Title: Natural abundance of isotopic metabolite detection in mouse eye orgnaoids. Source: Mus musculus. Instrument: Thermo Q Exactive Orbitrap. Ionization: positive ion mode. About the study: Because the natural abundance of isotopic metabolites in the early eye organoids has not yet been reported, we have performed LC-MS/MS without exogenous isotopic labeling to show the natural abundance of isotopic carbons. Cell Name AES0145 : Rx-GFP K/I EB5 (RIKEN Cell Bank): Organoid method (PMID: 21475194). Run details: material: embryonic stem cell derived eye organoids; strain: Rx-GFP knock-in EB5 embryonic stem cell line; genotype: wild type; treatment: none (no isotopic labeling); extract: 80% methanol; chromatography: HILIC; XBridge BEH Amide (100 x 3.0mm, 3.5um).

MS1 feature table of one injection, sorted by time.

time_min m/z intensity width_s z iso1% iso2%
10.73 346.930 2.4e5 8 - - -
10.73 360.954 2.3e5 10 - - -
10.73 304.991 2.0e5 7 - - -
10.73 459.918 1.5e5 7 - - -
10.73 265.962 1.3e5 7 - - -
10.75 215.964 6.1e5 10 - - -
10.75 192.998 5.9e5 10 - - -
10.75 276.001 5.6e5 15 - - -
10.75 262.978 4.4e5 10 - - -
10.75 496.899 4.3e5 8 - - -
10.75 248.954 3.7e5 10 - - -
10.75 340.881 3.4e5 7 - - -
10.75 162.899 3.3e5 10 - - -
10.75 135.977 2.6e5 12 - - -
10.75 187.969 2.6e5 8 - - -
10.75 293.012 2.1e5 7 - - -
10.75 122.945 1.4e5 10 - - -
10.78 562.928 7.1e5 8 - - -
10.78 330.956 6.5e5 11 - - -
10.78 161.993 6.1e5 20 - - -
10.78 192.040 5.3e5 16 - - -
10.78 427.970 4.3e5 6 - - -
10.78 153.987 3.9e5 20 - - -
10.78 644.930 3.8e5 10 - - -
10.78 406.910 3.3e5 10 - - -
10.78 330.072 3.2e5 16 - - -
10.78 297.967 3.1e5 10 - - -
10.78 178.024 2.9e5 18 - - -
10.78 460.072 2.9e5 18 - - -
10.78 277.038 2.8e5 8 - - -
10.78 269.972 2.8e5 8 - - -
10.78 149.993 2.7e5 20 - - -
10.78 412.959 2.6e5 13 - - -
10.78 180.003 2.6e5 13 - - -
10.78 482.923 2.6e5 6 - - -
10.78 229.980 2.2e5 8 - - -
10.78 591.975 1.8e5 7 - - -
10.78 289.017 1.7e5 8 - - -
10.78 202.961 1.6e5 11 - - -
10.78 371.020 1.6e5 7 - - -
10.78 176.008 1.5e5 26 - - -
10.78 275.001 1.4e5 6 - - -
10.78 542.074 1.4e5 13 - - -
10.81 411.996 6.3e5 10 - - -
10.81 164.029 4.5e5 18 - - -
10.81 192.024 3.8e5 13 - - -
10.81 352.054 1.8e5 29 - - -
10.81 274.043 1.5e5 15 - - -
10.81 260.012 1.3e5 10 - - -
10.81 299.983 1.3e5 10 - - -
10.81 266.924 1.2e5 15 - - -
10.83 177.025 6.3e5 13 - - -
10.83 199.990 5.6e5 13 - - -
10.83 120.003 4.8e5 15 - - -
10.83 493.999 4.3e5 10 - - -
10.83 344.980 3.3e5 15 - - -
10.83 576.001 2.8e5 11 - - -
10.83 273.043 2.6e5 15 - - -
10.83 214.006 2.5e5 13 - - -
10.83 358.003 2.4e5 11 - - -
10.83 355.046 2.3e5 11 - - -
10.83 146.925 2.3e5 15 - - -
10.83 726.933 2.2e5 13 - - -
10.83 526.100 2.0e5 10 - - -
10.83 426.984 1.9e5 63 - - -
10.83 270.957 1.8e5 39 - - -
10.83 658.003 1.7e5 8 - - -
10.83 202.979 1.5e5 18 - - -
10.83 60.081 1.3e5 15 - - -
10.83 310.931 1.3e5 13 - - -
10.86 478.025 6.6e5 13 - - -
10.86 710.959 5.0e5 19 - - -
10.86 396.985 4.9e5 26 - - -
10.86 560.028 4.7e5 15 - - -
10.86 478.988 3.6e5 23 - - -
10.86 281.993 3.4e5 13 - - -
10.86 444.097 3.2e5 18 - - -
10.86 284.009 3.1e5 15 - - -
10.86 260.928 3.0e5 28 - - -
10.86 642.030 2.9e5 13 - - -
10.86 341.030 2.4e5 13 - - -
10.86 253.998 2.3e5 11 - - -
10.86 337.980 2.0e5 11 - - -
10.86 259.028 2.0e5 11 - - -
10.86 317.992 1.9e5 19 - - -
10.86 363.996 1.7e5 13 - - -
10.86 356.045 1.6e5 21 - - -
10.86 652.918 1.4e5 11 - - -
10.86 296.009 1.3e5 8 - - -
10.86 642.993 1.3e5 18 - - -
10.86 440.007 1.3e5 13 - - -
10.86 328.035 1.2e5 16 - - -
10.86 202.006 1.1e5 7 - - -
10.89 342.029 5.8e5 15 - - -
10.89 302.019 4.4e5 150 - - -
10.89 136.006 4.1e5 102 - - -
10.89 424.032 3.8e5 16 - - -
10.89 792.961 3.5e5 19 - - -
10.89 104.987 2.8e5 23 - - -
10.89 284.955 2.3e5 28 - - -
10.89 532.960 2.2e5 10 - - -
10.89 874.963 2.2e5 18 - - -
10.89 724.032 1.9e5 11 - - -
10.89 202.959 1.8e5 32 - - -
10.89 588.038 1.7e5 15 - - -
10.89 374.036 1.5e5 63 - - -
10.89 816.922 1.4e5 11 - - -
10.89 286.952 1.2e5 15 - - -
10.89 165.104 1.0e5 39 - - -
10.92 630.069 2.7e5 13 - - -
10.92 220.016 2.6e5 126 - - -
10.92 652.050 2.6e5 13 - - -
10.92 560.990 2.2e5 34 - - -
10.92 506.035 2.0e5 13 - - -
10.92 139.098 1.5e5 18 - - -
10.92 158.146 1.3e5 6 - - -
10.92 342.930 1.3e5 8 - - -
10.92 379.072 1.1e5 21 - - -
10.94 300.012 2.8e5 142 - - -
10.94 674.032 2.4e5 11 - - -
10.94 163.098 2.1e5 13 - - -
10.94 380.020 1.3e5 16 - - -
10.97 636.944 3.8e5 24 - - -
10.97 96.922 3.3e5 23 - - -
10.97 800.948 2.4e5 21 - - -
10.97 681.016 2.0e5 19 - - -
10.97 384.021 1.8e5 34 - - -
10.97 382.015 1.6e5 19 - - -
10.97 298.017 1.3e5 19 - - -
11.00 282.043 6.6e5 75 - - -
11.00 269.013 5.7e5 29 - - -
11.00 858.990 5.3e5 23 - - -
11.00 784.974 4.5e5 21 - - -
11.00 472.939 4.3e5 24 - - -
11.00 216.014 3.6e5 24 - - -
11.00 599.014 3.5e5 21 - - -
11.00 718.947 3.2e5 24 - - -
11.00 493.012 2.9e5 65 - - -
11.00 575.015 1.8e5 86 - - -
11.00 882.951 1.7e5 16 - - -
11.00 621.973 1.6e5 13 - - -
11.00 66.333 1.2e5 11 - - -
11.00 160.125 1.1e5 6 - - -
11.00 174.141 9.1e4 13 - - -
11.02 90.977 1.8e5 189 - - -
11.02 534.974 1.3e5 15 - - -
11.02 229.025 1.3e5 21 - - -
11.02 472.996 1.2e5 18 - - -
11.02 134.997 1.0e5 29 - - -
11.05 446.049 3.1e5 58 - - -
11.05 528.052 2.0e5 26 - - -
11.05 249.001 1.6e5 70 - - -
11.05 105.004 1.5e5 32 - - -
11.05 256.998 1.1e5 11 - - -
11.05 101.071 1.0e5 13 - - -
11.05 105.101 8.4e4 18 - - -
11.08 364.046 5.2e5 29 - - -
11.08 350.978 2.8e5 19 - - -
11.08 777.989 2.2e5 19 - - -
11.08 763.018 2.2e5 23 - - -
11.08 157.080 1.9e5 52 - - -
11.08 350.983 1.9e5 18 - - -
11.08 526.988 1.8e5 16 - - -
11.08 210.956 1.7e5 21 - - -
11.08 217.092 1.5e5 11 - - -
11.08 575.975 1.5e5 15 - - -
11.08 457.968 1.5e5 18 - - -
11.08 186.980 1.5e5 41 - - -
11.08 201.168 1.1e5 29 - - -
11.08 466.024 1.1e5 16 - - -
11.08 147.016 1.1e5 13 - - -
11.11 104.996 6.8e5 34 - - -
11.11 187.004 5.5e5 37 - - -
11.11 160.034 5.2e5 191 - - -
11.11 545.017 4.6e5 28 - - -
11.11 216.022 2.2e5 189 - - -
11.11 105.046 1.6e5 21 - - -
11.11 104.980 1.5e5 29 - - -
11.11 104.999 1.4e5 18 - - -
11.11 791.022 1.3e5 15 - - -
11.11 143.136 1.0e5 15 - - -
11.13 179.039 1.5e5 50 - - -
11.13 205.155 1.2e5 40 - - -
11.13 155.118 1.1e5 23 - - -
11.13 137.007 1.1e5 8 - - -
11.16 610.054 1.6e5 21 - - -
11.16 217.164 1.1e5 6 - - -
11.19 434.983 1.4e5 19 - - -
11.19 115.063 1.1e5 18 - - -
11.19 225.072 1.1e5 16 - - -
11.19 173.078 8.9e4 10 - - -
11.21 182.081 1.5e5 11 - - -
11.21 194.158 9.8e4 11 - - -
11.21 249.134 8.3e4 21 - - -
11.24 186.984 2.7e5 45 - - -
11.24 82.026 1.3e5 24 - - -
11.24 222.005 1.3e5 54 - - -
11.24 319.990 8.5e4 10 - - -
11.27 738.939 7.2e5 18 1 17 -
11.27 94.045 6.9e5 75 - - -
